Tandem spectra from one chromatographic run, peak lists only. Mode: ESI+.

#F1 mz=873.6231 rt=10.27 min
<447.3036, 1> <505.3452, 1> <563.3887, 1> <621.4338, 1> <679.4783, 1> <873.6232, 100>

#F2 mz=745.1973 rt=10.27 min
<409.2751, 1> <438.2991, 1> <467.3195, 1> <722.4958, 1> <741.5082, 1> <741.8441, 2> <742.1757, 1> <742.8276, 1> <743.1476, 1> <745.1968, 100>

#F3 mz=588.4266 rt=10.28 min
<117.0927, 45> <331.2210, 34> <371.2515, 34> <380.2590, 44> <389.2595, 96> <409.2776, 45> <447.3022, 100> <467.3199, 36> <505.3461, 82> <563.3891, 67>

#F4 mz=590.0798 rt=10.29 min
<587.5610, 1> <590.0792, 100>

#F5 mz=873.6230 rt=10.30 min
<447.3051, 1> <505.3479, 1> <563.3889, 1> <621.4326, 1> <679.4745, 1> <873.6230, 100>

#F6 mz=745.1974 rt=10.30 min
<409.2752, 1> <438.2980, 1> <467.3197, 2> <496.3438, 1> <741.5129, 2> <741.8461, 3> <742.1783, 1> <742.5193, 1> <742.8264, 1> <745.1969, 100>

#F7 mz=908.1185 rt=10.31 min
<873.6239, 100> <874.1241, 87> <874.6236, 44> <875.1288, 21> <875.6288, 7>

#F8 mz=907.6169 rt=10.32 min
<226.9568, 3> <873.6230, 98> <874.1243, 100> <874.6257, 59> <875.1265, 24> <875.6339, 5> <876.1290, 2> <903.6492, 7> <904.1488, 4>

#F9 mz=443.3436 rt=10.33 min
<259.0402, 3> <333.1170, 3> <440.5177, 3> <441.3254, 4> <443.3445, 100>

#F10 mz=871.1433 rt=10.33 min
<117.0941, 56> <186.1290, 54> <389.2589, 46> <447.3071, 60> <505.3462, 75> <563.3914, 100> <621.4343, 71> <679.4791, 76> <737.5170, 78> <795.5594, 58>

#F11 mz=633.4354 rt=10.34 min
<158.9686, 41> <226.9579, 100> <590.4148, 12> <609.4244, 12> <609.7613, 18> <610.1071, 11> <631.4274, 23> <631.6746, 16> <631.9287, 13> <633.4351, 82>

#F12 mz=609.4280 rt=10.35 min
<90.9788, 3> <158.9678, 2> <337.1117, 2> <590.0809, 17> <590.4135, 16> <590.7484, 10> <591.0912, 2> <606.4208, 2> <607.5388, 10> <609.4273, 100>

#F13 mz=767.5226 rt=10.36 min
<226.9565, 15> <744.8612, 79> <745.1960, 100> <745.5309, 81> <745.8664, 35> <746.2009, 18> <764.2086, 12> <764.5382, 12> <765.5276, 8> <765.8615, 10>

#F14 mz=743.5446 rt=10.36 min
<409.2762, 10> <438.2963, 16> <467.3179, 12> <525.3621, 12> <737.5124, 12> <740.5154, 12> <740.8366, 38> <741.1711, 39> <741.5074, 73> <741.8429, 100>

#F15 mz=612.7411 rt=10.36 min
<590.0809, 7> <590.4142, 8> <590.7457, 5> <591.0833, 3> <609.4271, 76> <609.7626, 100> <610.0967, 53> <610.4299, 27> <610.7657, 9> <611.0992, 3>

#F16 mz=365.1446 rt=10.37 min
<90.9787, 55> <105.0369, 5> <129.9918, 6> <158.9674, 42> <226.9545, 16> <243.1048, 3> <365.1449, 100>

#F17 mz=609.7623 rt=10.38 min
<200.9555, 1> <226.9581, 1> <337.1124, 1> <389.2641, 1> <505.3397, 1> <590.0801, 3> <590.4153, 3> <590.7427, 1> <607.5382, 2> <609.7617, 100>

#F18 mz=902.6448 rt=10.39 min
<226.9565, 2> <679.4772, 1> <737.5235, 1> <873.6259, 6> <874.1243, 4> <874.6252, 2> <880.9706, 1> <899.9711, 1> <900.6467, 1> <902.6445, 100>

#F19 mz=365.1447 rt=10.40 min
<90.9496, 3> <90.9787, 69> <158.9685, 33> <226.9566, 18> <243.1089, 5> <363.2271, 3> <365.1449, 100>

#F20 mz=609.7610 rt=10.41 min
<447.3018, 1> <563.3897, 1> <590.0789, 1> <607.5355, 1> <609.7609, 100>

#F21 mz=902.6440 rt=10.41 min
<186.1295, 1> <226.9573, 1> <389.2574, 1> <505.3477, 1> <563.3863, 1> <621.4361, 1> <737.5150, 1> <873.6211, 2> <874.1249, 1> <902.6436, 100>

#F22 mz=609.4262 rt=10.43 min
<447.3009, 1> <609.4261, 100>

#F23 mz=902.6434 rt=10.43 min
<226.9561, 1> <447.3002, 1> <505.3452, 1> <563.3872, 1> <621.4318, 1> <679.4751, 1> <737.5213, 1> <795.5612, 1> <873.6223, 1> <902.6429, 100>

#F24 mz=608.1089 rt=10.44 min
<129.9906, 76> <158.9669, 50> <226.9564, 44> <265.9690, 50> <389.2609, 100> <438.3018, 69> <447.3023, 94> <467.3171, 69> <505.3459, 92> <563.3889, 56>

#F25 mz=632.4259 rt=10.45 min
<158.9678, 17> <226.9563, 36> <362.9347, 4> <608.7604, 4> <609.0870, 5> <609.4253, 98> <609.7601, 100> <610.0961, 61> <610.4299, 26> <610.7625, 10>

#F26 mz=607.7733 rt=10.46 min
<175.1368, 43> <265.9703, 51> <389.2587, 62> <409.2791, 72> <438.2995, 46> <447.3030, 100> <496.3439, 58> <505.3446, 73> <563.3867, 75> <605.4213, 41>

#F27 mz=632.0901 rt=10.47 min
<158.9686, 8> <226.9568, 24> <609.0904, 3> <609.4279, 86> <609.7614, 100> <610.0966, 58> <610.4323, 28> <610.7652, 7> <611.0916, 3> <628.7702, 2>

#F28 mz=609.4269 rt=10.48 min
<608.7548, 2> <609.0896, 2> <609.4265, 87> <609.7610, 100>

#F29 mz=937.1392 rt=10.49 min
<901.6423, 2> <902.6445, 100> <903.1463, 91> <903.6494, 48> <904.1500, 22> <904.6503, 9>

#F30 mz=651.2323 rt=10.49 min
<337.1120, 100> <338.1160, 20> <609.4274, 7> <609.7613, 7> <610.0919, 4> <628.7708, 4> <648.7813, 5> <649.1179, 6> <649.4528, 5> <649.6939, 5>

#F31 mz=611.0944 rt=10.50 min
<609.0879, 2> <609.4266, 100>

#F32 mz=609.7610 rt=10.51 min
<608.7539, 1> <609.0888, 2> <609.4263, 95> <609.7607, 100> <610.0951, 64>

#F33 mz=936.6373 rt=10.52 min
<902.4796, 2> <902.6435, 99> <903.1454, 100> <903.6477, 68> <904.1481, 25> <904.6475, 7> <905.1453, 2> <932.6581, 2>

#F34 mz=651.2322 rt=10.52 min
<226.9567, 4> <337.1123, 100> <338.1166, 22> <609.4254, 8> <609.7597, 8> <610.0947, 4> <628.7747, 6> <648.7848, 5> <649.1155, 4> <649.4451, 5>

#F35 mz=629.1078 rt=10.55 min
<158.9677, 3> <218.9227, 2> <226.9552, 5> <609.4264, 100> <609.7610, 87> <610.0967, 45> <610.4292, 14> <610.7657, 5> <627.4299, 3> <629.1068, 49>

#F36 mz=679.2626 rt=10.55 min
<226.9566, 4> <337.1117, 45> <338.1157, 9> <365.1439, 100> <366.1476, 24> <653.1163, 3> <658.1226, 4> <660.4514, 4> <676.7867, 4> <677.4651, 5>

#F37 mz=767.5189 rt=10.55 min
<744.8624, 69> <745.1943, 77> <745.5288, 63> <745.8652, 26> <764.2082, 78> <764.5424, 100> <764.8802, 61> <765.2133, 43> <765.5316, 42> <765.8632, 44>

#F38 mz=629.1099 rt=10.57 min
<158.9666, 3> <226.9571, 8> <609.4272, 63> <609.7608, 56> <610.0966, 32> <610.4303, 13> <610.7635, 3> <627.4224, 2> <627.5790, 2> <629.1080, 100>

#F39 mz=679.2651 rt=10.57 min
<158.9686, 4> <226.9561, 5> <337.1117, 48> <338.1151, 11> <365.1432, 100> <366.1487, 21> <367.1484, 3> <658.1243, 5> <677.1391, 3> <677.4613, 5>

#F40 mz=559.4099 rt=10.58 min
<90.9784, 25> <158.9681, 48> <161.0264, 6> <216.9271, 24> <217.0855, 8> <218.9224, 10> <226.9561, 59> <240.9194, 8> <557.4083, 5> <559.4106, 100>

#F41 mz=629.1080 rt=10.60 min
<158.9677, 1> <218.9238, 2> <226.9578, 2> <609.4270, 17> <609.7607, 12> <610.0966, 9> <610.4260, 3> <610.7629, 1> <627.4201, 1> <629.1082, 100>

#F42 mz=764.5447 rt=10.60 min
<226.9565, 12> <744.8582, 35> <745.1948, 48> <745.5273, 27> <745.8596, 14> <760.8545, 13> <761.1852, 22> <761.5258, 16> <761.8614, 9> <764.5408, 100>

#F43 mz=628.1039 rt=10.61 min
<158.9681, 11> <216.9276, 14> <226.9555, 33> <438.3062, 8> <447.3043, 6> <609.4252, 88> <609.7586, 51> <610.0903, 35> <610.4268, 12> <628.1013, 100>

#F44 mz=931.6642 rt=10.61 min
<157.1053, 1> <158.9668, 1> <226.9572, 2> <265.9670, 1> <679.4783, 1> <902.6430, 29> <903.1454, 19> <903.6443, 6> <904.1365, 1> <931.6642, 100>

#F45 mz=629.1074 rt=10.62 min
<158.9671, 1> <226.9564, 1> <447.3028, 1> <505.3419, 1> <609.4245, 3> <609.7588, 3> <610.0957, 2> <610.4297, 1> <627.4292, 1> <629.1063, 100>

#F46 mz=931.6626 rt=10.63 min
<117.0935, 1> <226.9561, 1> <505.3453, 1> <563.3998, 1> <621.4319, 1> <679.4766, 1> <902.6392, 6> <903.1412, 5> <903.6465, 2> <931.6620, 100>

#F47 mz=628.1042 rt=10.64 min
<158.9670, 7> <216.9270, 10> <226.9563, 18> <438.2941, 6> <447.2995, 8> <563.3817, 6> <609.4259, 22> <609.7569, 19> <621.4286, 8> <628.1015, 100>

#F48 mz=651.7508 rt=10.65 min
<226.9492, 3> <337.1038, 100> <338.1073, 20> <628.0797, 4> <628.4239, 4> <628.7573, 53> <629.0924, 51> <629.4260, 37> <629.7631, 14> <630.1028, 7>

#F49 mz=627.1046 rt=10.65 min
<216.9215, 86> <226.9505, 100> <389.2513, 65> <438.2840, 56> <447.2907, 79> <505.3321, 50> <563.3745, 46> <609.4116, 55> <621.4174, 75> <624.1522, 52>

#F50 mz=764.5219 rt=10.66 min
<226.9509, 8> <744.8430, 16> <745.1760, 21> <745.5096, 14> <745.8500, 5> <760.8361, 11> <761.1710, 17> <761.5060, 12> <761.8416, 6> <764.5237, 100>

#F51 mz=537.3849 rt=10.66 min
<129.9872, 19> <158.9646, 5> <197.9741, 7> <226.9529, 9> <265.9635, 8> <337.1011, 5> <534.5038, 4> <535.5043, 3> <537.3844, 100>

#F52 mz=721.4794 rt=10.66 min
<158.9647, 8> <226.9516, 27> <243.9414, 9> <628.7683, 7> <629.4268, 7> <701.4544, 5> <718.7971, 7> <719.2174, 7> <719.4697, 8> <721.4827, 100>

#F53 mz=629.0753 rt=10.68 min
<447.2796, 1> <629.0750, 100>

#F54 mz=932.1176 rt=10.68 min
<447.2791, 1> <902.5931, 1> <930.6074, 3> <932.1172, 100>

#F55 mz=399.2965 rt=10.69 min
<90.9741, 2> <129.9830, 12> <399.2970, 100>

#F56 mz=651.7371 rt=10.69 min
<226.9431, 4> <337.0943, 76> <338.0971, 15> <628.0703, 4> <628.3951, 3> <628.7418, 100> <629.0759, 100> <629.4105, 67> <629.7440, 32> <630.0798, 12>

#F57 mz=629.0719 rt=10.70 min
<389.2381, 1> <447.2755, 1> <629.0716, 100>

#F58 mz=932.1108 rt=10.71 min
<505.3177, 1> <737.4777, 1> <930.6014, 2> <932.1122, 100>

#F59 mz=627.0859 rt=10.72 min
<216.9158, 58> <226.9448, 87> <389.2381, 97> <409.2521, 73> <447.2767, 97> <496.3120, 67> <505.3128, 100> <563.3513, 70> <621.3947, 95> <624.1327, 64>

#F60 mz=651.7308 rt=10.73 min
<226.9427, 2> <337.0908, 60> <338.0946, 13> <339.0939, 2> <628.7355, 97> <629.0695, 100> <629.4036, 68> <629.7383, 31> <630.0709, 11> <648.4155, 2>

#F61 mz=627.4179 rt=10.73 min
<226.9432, 78> <331.1959, 58> <389.2353, 94> <409.2492, 54> <438.2712, 74> <447.2748, 95> <505.3183, 82> <563.3502, 100> <621.3897, 70> <624.3868, 53>

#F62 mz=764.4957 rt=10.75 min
<226.9418, 3> <496.3078, 1> <744.8081, 4> <745.1513, 5> <745.4831, 3> <760.8084, 3> <761.1484, 4> <761.4760, 5> <761.8077, 2> <764.4951, 100>

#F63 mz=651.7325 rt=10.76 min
<337.0919, 53> <338.0950, 11> <628.7358, 97> <629.0706, 100> <629.4050, 71> <629.7402, 31> <630.0743, 10> <630.4102, 3> <648.4183, 6> <648.7490, 5>

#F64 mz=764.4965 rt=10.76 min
<216.9142, 1> <226.9424, 3> <744.8138, 3> <745.1505, 4> <745.4792, 2> <745.8250, 1> <760.8081, 2> <761.1448, 3> <761.4792, 3> <764.4969, 100>

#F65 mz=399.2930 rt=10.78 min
<129.9826, 11> <265.9520, 2> <397.2904, 2> <399.2931, 100>

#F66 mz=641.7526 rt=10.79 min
<389.2346, 83> <447.2756, 80> <505.3162, 61> <563.3528, 61> <564.3631, 26> <621.3934, 65> <638.7415, 36> <639.0728, 43> <639.4304, 100> <639.9357, 82>

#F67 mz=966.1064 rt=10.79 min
<226.9437, 4> <931.6094, 100> <931.9730, 2> <932.1105, 89> <932.6130, 50> <933.1162, 22> <933.6185, 8> <934.1158, 2>

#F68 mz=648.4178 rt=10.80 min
<337.0926, 48> <338.0954, 7> <628.7365, 100> <629.0715, 85> <629.4053, 51> <629.7389, 19> <630.0746, 6> <646.1526, 2> <648.4166, 29>

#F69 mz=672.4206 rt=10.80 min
<226.9412, 16> <265.9527, 14> <628.7372, 100> <629.0714, 92> <629.4054, 52> <629.7418, 17> <648.0864, 38> <648.4200, 47> <648.7452, 27> <672.4238, 91>

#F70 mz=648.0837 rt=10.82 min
<226.9436, 4> <337.0927, 68> <338.0966, 9> <628.7379, 100> <629.0724, 100> <629.4066, 58> <629.7421, 23> <630.0743, 7> <646.1529, 4> <648.0844, 89>

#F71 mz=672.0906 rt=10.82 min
<226.9439, 26> <265.9544, 21> <628.7371, 95> <629.0729, 100> <629.4052, 47> <629.7388, 22> <648.0853, 91> <648.4172, 84> <648.7521, 50> <672.0897, 96>

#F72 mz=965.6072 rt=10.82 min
<226.9430, 5> <931.6110, 100> <931.9658, 4> <932.1143, 99> <932.6139, 69> <933.1165, 29> <933.6172, 11> <934.1117, 3> <961.6346, 15> <962.1298, 11>

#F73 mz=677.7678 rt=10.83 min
<226.9446, 6> <337.0917, 45> <365.1231, 100> <366.1239, 16> <628.7390, 11> <629.0730, 30> <629.4044, 17> <629.7360, 8> <675.4204, 7> <677.7708, 30>

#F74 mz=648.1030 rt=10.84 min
<226.9492, 1> <337.1035, 34> <338.1057, 6> <628.7556, 40> <629.0911, 37> <629.4244, 21> <629.7581, 7> <630.0950, 2> <646.1672, 1> <648.1037, 100>

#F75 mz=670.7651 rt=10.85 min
<226.9490, 17> <265.9611, 15> <628.7576, 20> <629.0905, 26> <629.4240, 15> <647.7710, 10> <648.1022, 75> <648.4404, 100> <648.7717, 75> <649.1082, 19>

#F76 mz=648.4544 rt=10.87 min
<226.9567, 1> <337.1112, 19> <338.1133, 2> <389.2611, 1> <628.7718, 13> <629.1064, 12> <629.4416, 7> <629.7728, 2> <630.1087, 1> <648.4541, 100>

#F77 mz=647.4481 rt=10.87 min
<226.9557, 5> <337.1110, 100> <338.1147, 9> <389.2597, 6> <467.3195, 5> <628.7722, 68> <629.1049, 64> <629.4387, 29> <629.7751, 8> <647.4481, 81>

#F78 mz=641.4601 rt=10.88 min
<380.2528, 12> <389.2584, 19> <409.2753, 13> <467.3139, 17> <505.3440, 12> <638.1035, 59> <638.4388, 100> <638.7730, 48> <639.1066, 32> <639.4686, 60>

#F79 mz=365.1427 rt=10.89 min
<90.9783, 96> <158.9669, 54> <159.9675, 3> <161.0210, 6> <226.9562, 12> <243.1059, 4> <365.1436, 100>

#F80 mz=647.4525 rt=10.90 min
<337.1112, 98> <338.1146, 11> <389.2565, 9> <438.2959, 11> <467.3164, 6> <496.3368, 7> <628.7726, 33> <629.1055, 28> <629.4391, 16> <647.4475, 100>

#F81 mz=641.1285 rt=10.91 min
<351.2333, 11> <447.2956, 11> <467.3180, 11> <638.1027, 81> <638.4387, 100> <638.6809, 16> <638.7719, 62> <639.1060, 35> <639.3996, 11> <639.4669, 54>

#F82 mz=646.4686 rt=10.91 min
<337.1115, 100> <380.2534, 10> <389.2565, 17> <409.2770, 13> <438.2975, 11> <447.3011, 15> <467.3179, 13> <621.4282, 14> <628.7736, 23> <629.1085, 20>

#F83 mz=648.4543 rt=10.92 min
<337.1107, 4> <447.3008, 1> <628.7708, 1> <629.1083, 1> <648.4537, 100>

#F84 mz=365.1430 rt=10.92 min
<90.9782, 86> <158.9675, 53> <226.9568, 24> <243.1022, 9> <349.2254, 4> <363.2263, 4> <365.1437, 100>

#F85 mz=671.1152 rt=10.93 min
<226.9556, 3> <265.9677, 2> <647.4469, 4> <647.7858, 4> <648.1196, 97> <648.4541, 100> <648.7883, 73> <649.1224, 36> <649.4569, 11> <649.7971, 3>

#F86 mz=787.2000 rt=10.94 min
<226.9569, 10> <764.2062, 87> <764.5421, 100> <764.8741, 67> <765.2104, 34> <765.5427, 21> <765.8710, 8> <784.5414, 5> <784.8755, 5> <785.5587, 10>

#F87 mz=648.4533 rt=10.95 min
<337.1102, 3> <338.1136, 1> <648.4532, 100>

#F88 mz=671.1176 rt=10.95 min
<226.9538, 2> <647.4455, 3> <647.7820, 3> <648.1183, 97> <648.4529, 100> <648.7881, 69> <649.1227, 30> <649.4567, 11> <649.7955, 3> <667.6984, 2>

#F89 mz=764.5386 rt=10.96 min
<216.9259, 1> <226.9545, 2> <409.2747, 1> <438.2941, 1> <467.3160, 1> <525.8596, 1> <740.8435, 1> <741.1799, 1> <741.5220, 1> <764.5411, 100>

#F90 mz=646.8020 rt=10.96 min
<337.1097, 100> <380.2511, 16> <389.2570, 20> <409.2751, 19> <438.2971, 23> <447.3003, 29> <505.3412, 27> <525.3588, 14> <563.3847, 20> <621.4253, 22>

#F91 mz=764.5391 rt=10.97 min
<158.9670, 1> <226.9561, 2> <380.2552, 1> <447.3061, 1> <467.3183, 1> <467.8228, 1> <740.8489, 1> <741.1813, 1> <741.5128, 1> <764.5399, 100>

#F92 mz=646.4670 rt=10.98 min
<337.1108, 100> <389.2552, 32> <409.2743, 27> <438.2950, 37> <447.2998, 36> <467.3155, 28> <496.3356, 29> <505.3431, 33> <563.3855, 35> <621.4278, 34>

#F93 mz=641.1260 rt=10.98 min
<380.2529, 53> <389.2573, 55> <409.2735, 76> <438.2968, 73> <447.3006, 59> <467.3173, 64> <496.3371, 51> <638.1028, 85> <638.4373, 100> <638.7687, 60>

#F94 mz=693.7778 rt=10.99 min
<226.9558, 26> <648.1185, 97> <648.4540, 100> <648.7873, 76> <649.1235, 29> <690.4988, 24> <691.0009, 19> <691.4751, 61> <691.8088, 60> <692.1432, 44>

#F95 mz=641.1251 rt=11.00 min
<380.2561, 80> <389.2578, 77> <409.2719, 85> <438.2938, 100> <447.2987, 77> <467.3164, 77> <496.3396, 67> <505.3406, 52> <638.1015, 55> <638.4323, 69>

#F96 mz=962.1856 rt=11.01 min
<960.6825, 100> <962.1872, 20>

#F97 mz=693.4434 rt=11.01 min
<216.9253, 12> <226.9546, 26> <648.1195, 93> <648.4533, 100> <648.7914, 67> <649.1220, 34> <690.4982, 21> <691.0001, 19> <691.4747, 63> <691.8080, 68>

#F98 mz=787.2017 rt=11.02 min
<226.9550, 10> <764.2050, 98> <764.5382, 100> <764.8738, 74> <765.2109, 39> <765.5419, 19> <765.8752, 10> <783.8870, 11> <785.2053, 9> <785.5616, 20>

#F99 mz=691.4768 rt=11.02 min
<226.9552, 27> <648.1198, 95> <648.4544, 100> <648.7866, 60> <649.1206, 28> <649.4556, 13> <667.4689, 12> <667.8040, 10> <689.7134, 14> <691.4763, 42>

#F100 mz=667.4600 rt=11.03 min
<648.1182, 100> <648.4530, 98> <648.7867, 57> <649.1223, 21> <649.4550, 6> <665.5796, 3> <667.4639, 12>

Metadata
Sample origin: Homo sapiens
Instrument: impact
Run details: material: Urine; method: C18 RP-UHPLC, positive mode, Bruker Maxis Impact
Study: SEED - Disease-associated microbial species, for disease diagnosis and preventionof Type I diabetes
